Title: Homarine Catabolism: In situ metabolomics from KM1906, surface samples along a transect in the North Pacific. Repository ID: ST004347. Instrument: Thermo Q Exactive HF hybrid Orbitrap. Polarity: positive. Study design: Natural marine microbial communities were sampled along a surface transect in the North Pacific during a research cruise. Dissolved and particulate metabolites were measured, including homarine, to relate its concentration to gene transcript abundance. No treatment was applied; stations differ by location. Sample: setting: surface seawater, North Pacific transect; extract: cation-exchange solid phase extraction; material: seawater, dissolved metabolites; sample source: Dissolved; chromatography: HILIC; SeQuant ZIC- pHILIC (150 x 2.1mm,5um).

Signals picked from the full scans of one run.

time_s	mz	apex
5	87.092	3.6e6
5	131.118	3.3e6
5	158.118	2.4e6
5	156.150	2.2e6
5	142.123	1.4e6
5	85.077	1.3e6
5	94.066	1.3e6
5	86.061	1.2e6
5	144.138	1.1e6
5	90.092	1.0e6
5	86.097	8.4e5
5	99.092	7.0e5
5	84.081	3.5e5
5	118.123	2.6e5
5	73.078	1.9e5
6	72.081	4.8e7
6	89.108	1.1e6
6	80.050	6.2e5
6	139.018	2.2e5
6	227.361	1.9e5
6	128.143	1.8e5
6	62.982	1.8e5
6	136.021	1.5e5
7	128.954	8.2e5
7	107.967	1.3e5
9	194.085	3.7e5
9	383.399	2.6e5
9	108.081	1.3e5
10	284.197	4.4e5
10	339.264	4.1e5
10	324.077	3.4e5
10	520.355	2.1e5
11	269.035	3.9e5
14	85.077	2.5e5
17	112.076	4.3e5
18	259.147	5.3e5
18	80.050	2.8e5
18	112.062	1.6e5
18	369.135	1.4e5
20	296.045	4.1e6
25	341.103	8.2e5
32	92.037	7.5e5
40	265.003	2.1e5
48	286.117	1.3e5
64	234.077	2.7e5
67	114.111	2.3e5
88	89.108	2.4e5
88	112.062	2.3e5
88	95.061	1.4e5
92	460.269	3.8e5
92	432.238	3.6e5
92	415.211	2.1e5
93	264.144	3.1e5
94	236.113	2.5e6
94	159.065	9.5e5
96	75.100	2.6e5
96	367.094	2.3e5
96	316.212	1.2e5
97	259.147	1.4e6
97	101.060	3.2e5
97	181.122	1.9e5
97	195.138	1.4e5
98	163.075	1.2e6
98	239.128	8.9e5
98	158.154	5.2e5
98	284.185	3.3e5
98	183.078	2.6e5
98	255.159	2.4e5
98	202.144	2.3e5
98	191.164	2.2e5
98	272.185	2.2e5
98	235.154	2.0e5
98	272.970	1.7e5
98	252.180	1.6e5
98	185.117	1.6e5
98	230.175	1.4e5
98	64.016	1.1e5
99	119.069	3.3e5
99	105.034	3.2e5
99	300.217	3.0e5
99	98.985	1.2e5
100	95.050	1.7e5
101	199.180	2.8e6
101	217.107	8.6e5
101	228.069	6.6e5
101	207.159	5.3e5
101	234.133	3.7e5
101	273.126	3.2e5
101	224.185	3.1e5
101	245.095	2.1e5
101	153.091	2.0e5
101	192.138	1.8e5
101	171.102	1.6e5
101	188.128	1.6e5
101	109.065	1.4e5
101	111.081	1.3e5
101	170.027	1.2e5
102	169.086	2.5e5
102	147.101	2.2e5
102	173.081	1.9e5
